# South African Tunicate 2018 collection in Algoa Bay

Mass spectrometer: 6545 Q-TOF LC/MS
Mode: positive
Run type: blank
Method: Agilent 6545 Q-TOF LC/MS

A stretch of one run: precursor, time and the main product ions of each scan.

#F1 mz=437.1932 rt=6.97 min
++++ (over 70%): 145.9727	184.0720	437.1924 | +++ (30 to 70%): 95.0103	166.0189	303.1228	365.0822 | ++ (10 to 30%): 86.0962	98.9610	361.1545

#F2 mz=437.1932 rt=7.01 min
++++ (over 70%): 437.1927 | + (up to 10%): 133.0872	184.0718	196.0701	303.1166	314.1492	352.1585	354.1285	405.2359	419.4930

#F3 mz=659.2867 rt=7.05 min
++++ (over 70%): 659.2856 | + (up to 10%): 73.0274	85.0995	89.0604	243.8423	297.0848	401.0270	579.2415

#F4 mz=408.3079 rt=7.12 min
++++ (over 70%): 81.0184 | +++ (30 to 70%): 94.0256	250.1781 | ++ (10 to 30%): 122.0569	150.0886	164.1034	192.1348	206.1493	245.2225	267.1725

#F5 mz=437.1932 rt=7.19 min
++++ (over 70%): 124.9996 | +++ (30 to 70%): 86.0964	133.1000	149.0240	374.9415 | ++ (10 to 30%): 387.1642

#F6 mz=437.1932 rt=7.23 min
++++ (over 70%): 437.1960 | +++ (30 to 70%): 193.0508	240.2302	255.0824	275.1121	290.1717 | ++ (10 to 30%): 81.0679	178.0254	184.0708	196.8596

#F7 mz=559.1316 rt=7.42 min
++++ (over 70%): 52.9988	57.0694	73.0468	73.0636	135.1153	174.0727	324.7996	461.1801 | +++ (30 to 70%): 160.9749	255.2034

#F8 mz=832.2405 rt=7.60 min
++++ (over 70%): 355.0700 | +++ (30 to 70%): 281.0522	356.0709 | ++ (10 to 30%): 221.0849	357.0735	505.1036	832.2363 | + (up to 10%): 282.0505	295.1009	429.0901

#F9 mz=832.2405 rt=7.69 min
++++ (over 70%): 355.0686 | +++ (30 to 70%): 221.0834	281.0519	356.0682 | ++ (10 to 30%): 357.0676	429.0881	503.1086	832.2339 | + (up to 10%): 147.0667	504.1107

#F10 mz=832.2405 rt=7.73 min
++++ (over 70%): 355.0683 | +++ (30 to 70%): 356.0712 | ++ (10 to 30%): 221.0846	281.0513	341.0181	357.0672	429.0913	503.1061	832.2386 | + (up to 10%): 295.1015

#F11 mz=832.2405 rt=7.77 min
++++ (over 70%): 355.0691 | +++ (30 to 70%): 356.0698 | ++ (10 to 30%): 147.0664	221.0836	281.0497	295.1015	357.0673	429.0872	504.1080	832.2424

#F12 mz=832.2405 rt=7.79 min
++++ (over 70%): 355.0691 | +++ (30 to 70%): 281.0508	356.0699 | ++ (10 to 30%): 184.0736	221.0829	357.0678	429.0885	577.1248	832.2393 | + (up to 10%): 73.0468

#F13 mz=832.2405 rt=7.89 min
++++ (over 70%): 355.0699 | +++ (30 to 70%): 281.0513	356.0706	832.2390 | ++ (10 to 30%): 221.0843	357.0671	415.0353	429.0881	430.0895	503.1063

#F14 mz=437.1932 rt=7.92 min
++++ (over 70%): 57.0708	67.0531	99.9505	126.9850	164.9986	214.0926	362.1707 | +++ (30 to 70%): 86.0976	148.9893	387.9510

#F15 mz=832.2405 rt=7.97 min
++++ (over 70%): 355.0695 | +++ (30 to 70%): 281.0519	356.0693 | ++ (10 to 30%): 221.0837	282.0500	357.0681	429.0867	430.0890	503.1088	832.2397

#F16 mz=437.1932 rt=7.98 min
++++ (over 70%): 437.1926 | + (up to 10%): 58.0731	103.0380	111.0792	252.0502	277.2148	339.1973	376.1744	389.2646	391.3168

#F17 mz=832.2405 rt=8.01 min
++++ (over 70%): 147.0653	221.0840	281.0509	355.0703 | +++ (30 to 70%): 73.0473	222.0851	266.9978	282.0520	341.0177 | ++ (10 to 30%): 356.0711

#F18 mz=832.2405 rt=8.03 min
++++ (over 70%): 355.0702 | +++ (30 to 70%): 356.0701 | ++ (10 to 30%): 221.0834	281.0508	357.0681	429.0897	503.1058	832.2411 | + (up to 10%): 282.0527	577.1277

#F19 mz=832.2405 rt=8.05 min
++++ (over 70%): 221.0839	281.0511	355.0700 | +++ (30 to 70%): 73.0471	147.0645	207.0327	266.9991	341.0181	356.0695	357.0684

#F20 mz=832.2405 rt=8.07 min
++++ (over 70%): 355.0695 | +++ (30 to 70%): 281.0520	356.0707 | ++ (10 to 30%): 221.0834	295.1023	357.0680	429.0876	503.1069	504.1086	832.2389

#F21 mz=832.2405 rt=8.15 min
++++ (over 70%): 73.0468	221.0840	281.0507	355.0703 | +++ (30 to 70%): 147.0656	282.0531	341.0179	356.0690 | ++ (10 to 30%): 207.0322	357.0680

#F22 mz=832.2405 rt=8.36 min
++++ (over 70%): 355.0697 | +++ (30 to 70%): 281.0508	356.0704	832.2386 | ++ (10 to 30%): 221.0840	357.0672	429.0875	503.1066 | + (up to 10%): 282.0518	430.0895

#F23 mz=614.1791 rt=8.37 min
++++ (over 70%): 355.0694 | +++ (30 to 70%): 356.0714 | ++ (10 to 30%): 73.0478	223.0621	281.0520	341.0176	357.0688	371.1016	373.0995 | + (up to 10%): 221.1362

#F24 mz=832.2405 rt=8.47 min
++++ (over 70%): 355.0696 | +++ (30 to 70%): 221.0836	281.0512	356.0702	832.2377 | ++ (10 to 30%): 282.0525	295.1015	357.0676	429.0875	503.1058

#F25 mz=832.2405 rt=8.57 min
++++ (over 70%): 355.0703 | +++ (30 to 70%): 356.0709 | ++ (10 to 30%): 221.0839	281.0512	357.0679	429.0886	503.1061	832.2394 | + (up to 10%): 282.0509	504.1091

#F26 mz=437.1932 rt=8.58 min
++++ (over 70%): 116.0701	437.1889 | +++ (30 to 70%): 133.0995	143.0143	214.0251	252.9829	273.1906	327.9345	361.9731 | ++ (10 to 30%): 129.0371

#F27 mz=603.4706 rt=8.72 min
++++ (over 70%): 603.4700 | ++ (10 to 30%): 291.1670 | + (up to 10%): 163.1115	207.1018	221.1351	263.1635	292.1657	324.2874	349.2547	410.3242

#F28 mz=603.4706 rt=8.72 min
++++ (over 70%): 291.1679 | +++ (30 to 70%): 297.2184	603.4686 | ++ (10 to 30%): 177.1258	275.1706	292.1703 | + (up to 10%): 291.2047	293.1695	319.1998	335.1918

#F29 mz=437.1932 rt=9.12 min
++++ (over 70%): 437.1895 | +++ (30 to 70%): 85.1022	248.1424	283.2579 | ++ (10 to 30%): 161.0586	176.9330	185.0957	226.2148	283.1734	303.1230

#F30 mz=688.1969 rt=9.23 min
++++ (over 70%): 355.0699 | +++ (30 to 70%): 341.0182	356.0703	371.1013	429.0880	430.0897 | ++ (10 to 30%): 223.0631	281.0509	357.0666	431.0862

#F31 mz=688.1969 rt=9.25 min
++++ (over 70%): 355.0696 | +++ (30 to 70%): 371.0999	429.0886 | ++ (10 to 30%): 223.0640	281.0513	341.0174	356.0704	357.0675	430.0901	431.0855

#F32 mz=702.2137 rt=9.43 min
++++ (over 70%): 73.0464 | +++ (30 to 70%): 223.0627	281.0513 | ++ (10 to 30%): 75.0431	147.0638	207.0320	266.9985	341.0175	355.0703	356.0677

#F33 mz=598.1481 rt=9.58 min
++++ (over 70%): 223.0632	281.0511 | +++ (30 to 70%): 147.0656	341.0179	355.0699 | ++ (10 to 30%): 73.0465	282.0519	297.0811	341.0530	356.0686

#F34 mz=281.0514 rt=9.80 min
++++ (over 70%): 281.0512 | +++ (30 to 70%): 73.0469	265.0201 | ++ (10 to 30%): 248.9875	266.0205	267.0168 | + (up to 10%): 207.0319	209.0299	249.9893	250.9852

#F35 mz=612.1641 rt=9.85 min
++++ (over 70%): 281.0497	355.0694 | +++ (30 to 70%): 223.0636	297.0815 | ++ (10 to 30%): 73.0462	282.0514	283.0485	356.0718	357.0680	371.1014

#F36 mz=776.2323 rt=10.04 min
++++ (over 70%): 371.1010 | +++ (30 to 70%): 281.0507	355.0699	372.1015	429.0880	445.1184 | ++ (10 to 30%): 223.0630	297.0823	373.0983	503.1064

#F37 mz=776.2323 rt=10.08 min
++++ (over 70%): 371.1018 | +++ (30 to 70%): 281.0511	355.0696	372.1019	429.0884	445.1182 | ++ (10 to 30%): 297.0817	356.0695	373.1002	446.1201

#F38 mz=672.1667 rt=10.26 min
++++ (over 70%): 281.0518	355.0690 | +++ (30 to 70%): 223.0634	297.0814	356.0684	371.1024 | ++ (10 to 30%): 73.0469	341.0172	341.0543	415.0370

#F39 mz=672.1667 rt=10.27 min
++++ (over 70%): 281.0512	297.0804	355.0697	356.0694	371.1026 | +++ (30 to 70%): 223.0631	341.0174	357.0662	415.0326 | ++ (10 to 30%): 283.0486

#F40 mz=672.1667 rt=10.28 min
++++ (over 70%): 73.0468 | +++ (30 to 70%): 223.0639	281.0489 | ++ (10 to 30%): 147.0652	207.0310	266.9973	282.0495	283.0507	341.0135	355.0683

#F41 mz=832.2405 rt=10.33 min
++++ (over 70%): 221.0838	355.0692 | +++ (30 to 70%): 73.0468	147.0656	266.9992	281.0508	356.0705 | ++ (10 to 30%): 207.0323	282.0512	341.0169

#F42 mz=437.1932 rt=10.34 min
++++ (over 70%): 103.9562	437.1890 | +++ (30 to 70%): 305.1240 | + (up to 10%): 219.0046

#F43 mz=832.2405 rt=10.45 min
++++ (over 70%): 355.0703 | ++ (10 to 30%): 221.0831	281.0519	282.0504	356.0720	357.0681	429.0879	832.2378 | + (up to 10%): 147.0646	503.1081

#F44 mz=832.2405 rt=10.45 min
++++ (over 70%): 73.0467	221.0843	355.0698 | +++ (30 to 70%): 147.0654	207.0315	281.0501	341.0171	356.0701 | ++ (10 to 30%): 266.9986	282.0515

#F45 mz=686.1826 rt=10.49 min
++++ (over 70%): 223.0624	355.0697 | +++ (30 to 70%): 281.0509	371.1012	429.0889 | ++ (10 to 30%): 297.0815	356.0698	357.0673	372.1001	373.0986

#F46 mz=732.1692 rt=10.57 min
++++ (over 70%): 73.0467 | +++ (30 to 70%): 266.9982	281.0515	355.0673 | ++ (10 to 30%): 147.0658	207.0314	221.0845	223.0631	267.9980	341.0183

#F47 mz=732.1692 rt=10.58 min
++++ (over 70%): 355.0692 | +++ (30 to 70%): 223.0634	281.0502	341.0540	356.0705	357.0669 | ++ (10 to 30%): 73.0477	371.1013	415.0347	429.0881

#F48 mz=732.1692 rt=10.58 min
++++ (over 70%): 73.0468 | +++ (30 to 70%): 266.9989	281.0506 | ++ (10 to 30%): 207.0320	223.0638	267.9998	326.9641	341.0165	355.0698	400.9842

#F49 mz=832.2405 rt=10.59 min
++++ (over 70%): 281.0488	355.0700 | +++ (30 to 70%): 221.0828	356.0706	429.0876	832.2397 | ++ (10 to 30%): 147.0631	282.0501	357.0664	503.1060

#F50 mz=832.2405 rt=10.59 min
++++ (over 70%): 73.0462	221.0836	355.0695 | +++ (30 to 70%): 147.0669	266.9999	281.0511	341.0169 | ++ (10 to 30%): 222.0865	356.0710	357.0665

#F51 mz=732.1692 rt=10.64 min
++++ (over 70%): 355.0695 | +++ (30 to 70%): 356.0701	371.1004 | ++ (10 to 30%): 73.0467	281.0504	341.0158	341.0533	342.0543	372.0994	415.0347

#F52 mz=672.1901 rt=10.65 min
++++ (over 70%): 460.9503 | +++ (30 to 70%): 446.9321	447.9350	461.9508	462.9505	492.9952	506.9738	507.9761	508.9784 | ++ (10 to 30%): 355.0698

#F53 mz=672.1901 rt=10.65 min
++++ (over 70%): 73.0466 | ++ (10 to 30%): 119.0331	133.0503	433.9188	446.9360	447.9367	460.9527	462.9480 | + (up to 10%): 326.9644	448.9347

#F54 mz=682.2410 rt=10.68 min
++++ (over 70%): 207.0324 | +++ (30 to 70%): 73.0465 | ++ (10 to 30%): 208.0332	209.0294	266.9991	277.1104	281.0509	341.0162	355.0703 | + (up to 10%): 223.0640

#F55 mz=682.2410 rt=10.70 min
++++ (over 70%): 207.0323 | ++ (10 to 30%): 73.0471	208.0322	209.0296	281.0492	355.0679 | + (up to 10%): 223.0628	266.9972	277.1122	341.0153

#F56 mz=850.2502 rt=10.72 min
++++ (over 70%): 371.1008 | +++ (30 to 70%): 355.0708	372.1016	373.0992	445.1195	446.1217 | ++ (10 to 30%): 281.0518	282.0520	356.0693	429.0885

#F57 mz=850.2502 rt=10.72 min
++++ (over 70%): 355.0692 | +++ (30 to 70%): 73.0473	281.0501	341.0181 | ++ (10 to 30%): 207.0321	223.0657	342.0137	343.0146	356.0726	357.0661

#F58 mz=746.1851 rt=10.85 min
++++ (over 70%): 355.0700	371.1012 | +++ (30 to 70%): 356.0699	372.1016 | ++ (10 to 30%): 223.0629	281.0512	297.0818	357.0685	429.0876	746.1830

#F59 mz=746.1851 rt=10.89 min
++++ (over 70%): 355.0702 | +++ (30 to 70%): 356.0703	371.1009 | ++ (10 to 30%): 223.0635	281.0512	297.0825	357.0671	372.1015	373.1002	429.0890

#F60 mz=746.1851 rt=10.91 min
++++ (over 70%): 73.0468 | +++ (30 to 70%): 207.0319	223.0625	266.9989	281.0515	355.0694 | ++ (10 to 30%): 147.0662	282.0524	341.0175	356.0713

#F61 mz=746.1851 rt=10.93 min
++++ (over 70%): 355.0697	371.1013 | +++ (30 to 70%): 281.0509	356.0707	357.0668 | ++ (10 to 30%): 223.0639	372.1028	373.0987	415.0366	429.0872

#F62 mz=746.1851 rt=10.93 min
++++ (over 70%): 73.0463	281.0506 | +++ (30 to 70%): 207.0320	266.9987	355.0706 | ++ (10 to 30%): 147.0659	223.0635	282.0508	341.0164	356.0701

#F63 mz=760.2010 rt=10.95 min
++++ (over 70%): 371.1015 | +++ (30 to 70%): 223.0636	355.0691	372.1016	760.2012 | ++ (10 to 30%): 281.0510	356.0698	357.0673	373.0996	429.0876

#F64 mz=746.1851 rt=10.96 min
++++ (over 70%): 355.0699	356.0692	371.0990 | +++ (30 to 70%): 297.0808	372.1031 | ++ (10 to 30%): 73.0463	223.0636	281.0520	416.0404	431.0946

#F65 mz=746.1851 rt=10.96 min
++++ (over 70%): 73.0468	281.0508	355.0697 | +++ (30 to 70%): 341.0170 | ++ (10 to 30%): 147.0654	207.0317	223.0621	266.9977	268.9963	356.0703

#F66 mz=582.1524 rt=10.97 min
++++ (over 70%): 73.0467 | +++ (30 to 70%): 266.9997	267.9987 | ++ (10 to 30%): 74.0482	147.0665	207.0688	267.0352	281.0502	327.9648	400.9852

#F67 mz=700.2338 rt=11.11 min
++++ (over 70%): 73.0469 | +++ (30 to 70%): 266.9980	281.0503	341.0173	355.0696 | ++ (10 to 30%): 147.0648	207.0324	223.0634	282.0505	356.0694

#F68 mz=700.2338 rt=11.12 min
++++ (over 70%): 371.1014 | +++ (30 to 70%): 355.0693	429.0891 | ++ (10 to 30%): 223.0628	281.0515	297.0825	356.0720	372.1028	373.0993	445.1196

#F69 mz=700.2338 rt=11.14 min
++++ (over 70%): 73.0469 | +++ (30 to 70%): 266.9997 | ++ (10 to 30%): 147.0635	207.0309	223.0623	268.9929	281.0524	341.0185	342.0193	356.0709

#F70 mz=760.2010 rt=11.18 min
++++ (over 70%): 371.1013 | +++ (30 to 70%): 223.0631	355.0693	372.1016 | ++ (10 to 30%): 281.0514	297.0808	356.0696	373.0994	429.0874 | + (up to 10%): 430.0912

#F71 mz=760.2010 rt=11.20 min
++++ (over 70%): 73.0463	266.9977	281.0509	355.0692 | +++ (30 to 70%): 207.0319	223.0627	282.0499 | ++ (10 to 30%): 267.9992	341.0171	356.0710

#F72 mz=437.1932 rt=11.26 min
++++ (over 70%): 176.0821	231.8370	330.0813	437.1872 | +++ (30 to 70%): 139.1274	250.0853	273.1868	276.8245 | ++ (10 to 30%): 379.2786 | + (up to 10%): 176.1249

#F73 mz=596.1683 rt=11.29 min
++++ (over 70%): 355.0695 | +++ (30 to 70%): 356.0707	357.0679 | ++ (10 to 30%): 73.0467	147.0654	221.0832	222.0848	281.0508	358.0667 | + (up to 10%): 266.9991

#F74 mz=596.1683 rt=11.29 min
++++ (over 70%): 73.0471 | +++ (30 to 70%): 266.9989 | ++ (10 to 30%): 147.0657	221.0849	281.0511	283.0491	355.0695 | + (up to 10%): 74.0478	268.0004	282.0521

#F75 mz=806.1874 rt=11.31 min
++++ (over 70%): 355.0691 | +++ (30 to 70%): 356.0683	371.1006	429.0890	806.1849 | ++ (10 to 30%): 223.0648	281.0515	341.0166	373.0994	430.0885

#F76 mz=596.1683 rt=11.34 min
++++ (over 70%): 355.0697 | +++ (30 to 70%): 221.0856	281.0524	356.0704 | ++ (10 to 30%): 73.0469	74.0497	147.0634	267.0001	357.0667	415.0345

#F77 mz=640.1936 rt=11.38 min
++++ (over 70%): 281.0510	355.0689 | +++ (30 to 70%): 341.0201	342.0138	475.0037	476.9987	563.0684 | ++ (10 to 30%): 147.0669	149.0618	564.0748

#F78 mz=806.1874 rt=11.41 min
++++ (over 70%): 355.0699	429.0890 | +++ (30 to 70%): 281.0502	341.0167	357.0667	371.1004 | ++ (10 to 30%): 223.0619	341.0524	356.0706	430.0902

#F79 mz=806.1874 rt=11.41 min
++++ (over 70%): 73.0473 | +++ (30 to 70%): 147.0653	266.9976	281.0507	341.0169	355.0701 | ++ (10 to 30%): 223.0631	282.0520	356.0703	357.0691

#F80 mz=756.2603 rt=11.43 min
++++ (over 70%): 277.1108 | +++ (30 to 70%): 429.0889 | ++ (10 to 30%): 207.0308	278.1126	281.0520	355.0697	371.1015	447.1141 | + (up to 10%): 279.1106	356.0723

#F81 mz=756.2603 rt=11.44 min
++++ (over 70%): 207.0324 | +++ (30 to 70%): 73.0465 | ++ (10 to 30%): 208.0327	209.0295	266.9974	281.0515 | + (up to 10%): 74.0502	147.0659	283.0491	341.0188

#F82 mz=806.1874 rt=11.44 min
++++ (over 70%): 73.0467 | +++ (30 to 70%): 266.9988	281.0518	341.0161	355.0708 | ++ (10 to 30%): 147.0653	223.0626	282.0506	283.0476	356.0697

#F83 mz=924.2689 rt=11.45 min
++++ (over 70%): 371.1010 | +++ (30 to 70%): 355.0704	429.0884	445.1188 | ++ (10 to 30%): 281.0531	372.1021	373.0988	430.0917	431.0867	446.1199

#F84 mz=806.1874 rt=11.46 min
++++ (over 70%): 73.0469	355.0716 | +++ (30 to 70%): 223.0625	266.9992	281.0517	341.0186 | ++ (10 to 30%): 267.0320	326.9634	356.0711	357.0662

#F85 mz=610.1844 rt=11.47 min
++++ (over 70%): 355.0700 | +++ (30 to 70%): 221.0841	356.0708 | ++ (10 to 30%): 73.0463	281.0510	357.0664	610.1803 | + (up to 10%): 147.0650	266.9985	415.0363

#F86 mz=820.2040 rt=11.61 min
++++ (over 70%): 73.0470	281.0519	355.0698 | +++ (30 to 70%): 223.0638	266.9985	341.0172	356.0697 | ++ (10 to 30%): 147.0653	282.0515	342.0174

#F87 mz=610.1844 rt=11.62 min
++++ (over 70%): 355.0703 | +++ (30 to 70%): 356.0708 | ++ (10 to 30%): 221.0843	281.0511	357.0684 | + (up to 10%): 73.0468	147.0653	222.0858	415.0362	610.1822

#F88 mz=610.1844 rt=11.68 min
++++ (over 70%): 355.0699 | +++ (30 to 70%): 221.0839	356.0706 | ++ (10 to 30%): 73.0467	281.0508	357.0690 | + (up to 10%): 222.0857	266.9989	358.0688	610.1830

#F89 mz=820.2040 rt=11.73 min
++++ (over 70%): 355.0693	371.1006 | +++ (30 to 70%): 356.0705	372.1003	373.0996	429.0876	820.2009 | ++ (10 to 30%): 281.0498	357.0668	445.1188

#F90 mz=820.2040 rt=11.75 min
++++ (over 70%): 355.0702	371.1021 | +++ (30 to 70%): 281.0516	356.0693	372.1012	373.0997	429.0877	430.0877	445.1195 | ++ (10 to 30%): 820.2025

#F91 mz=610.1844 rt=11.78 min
++++ (over 70%): 355.0699 | +++ (30 to 70%): 221.0844	356.0695	357.0677 | ++ (10 to 30%): 73.0466	281.0504	358.0715 | + (up to 10%): 147.0650	222.0847	610.1833

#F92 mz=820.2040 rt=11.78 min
++++ (over 70%): 355.0685	371.1010 | +++ (30 to 70%): 281.0510	356.0700	372.1010	429.0880 | ++ (10 to 30%): 223.0642	297.0837	357.0687	373.0995

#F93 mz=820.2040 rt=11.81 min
++++ (over 70%): 73.0469	281.0515	355.0699 | +++ (30 to 70%): 266.9984	341.0174	356.0701 | ++ (10 to 30%): 207.0317	223.0635	283.0478	342.0184

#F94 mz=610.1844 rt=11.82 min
++++ (over 70%): 355.0693 | +++ (30 to 70%): 356.0706 | ++ (10 to 30%): 73.0461	221.0845	281.0526	357.0684	610.1836 | + (up to 10%): 147.0653	223.0804	266.9969

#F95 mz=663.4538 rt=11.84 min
++++ (over 70%): 495.2655 | +++ (30 to 70%): 439.2033	496.2694 | ++ (10 to 30%): 57.0702	327.0775	383.1413	440.2066	551.3270 | + (up to 10%): 384.1436	552.3303

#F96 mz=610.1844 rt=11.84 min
++++ (over 70%): 355.0697 | +++ (30 to 70%): 221.0836	356.0694 | ++ (10 to 30%): 147.0646	281.0507	357.0691	610.1809 | + (up to 10%): 73.0469	282.0515	416.0325

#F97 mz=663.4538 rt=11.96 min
++++ (over 70%): 495.2662 | +++ (30 to 70%): 439.2030	496.2675 | ++ (10 to 30%): 57.0702	327.0789	383.1404	440.2047	497.2729	551.3254 | + (up to 10%): 552.3309

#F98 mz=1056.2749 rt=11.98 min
++++ (over 70%): 371.1013 | +++ (30 to 70%): 372.1011	445.1189 | ++ (10 to 30%): 281.0501	355.0701	356.0683	373.1008	446.1206	447.1176	1056.2726

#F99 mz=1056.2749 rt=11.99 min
++++ (over 70%): 355.0699 | +++ (30 to 70%): 281.0514	341.0180	356.0718	371.1008	429.0879 | ++ (10 to 30%): 73.0463	266.9986	357.0677	430.0891

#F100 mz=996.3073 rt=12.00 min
++++ (over 70%): 371.1017 | +++ (30 to 70%): 372.1032	445.1193 | ++ (10 to 30%): 281.0514	355.0709	373.0975	429.0890	446.1196	447.1168 | + (up to 10%): 356.0702
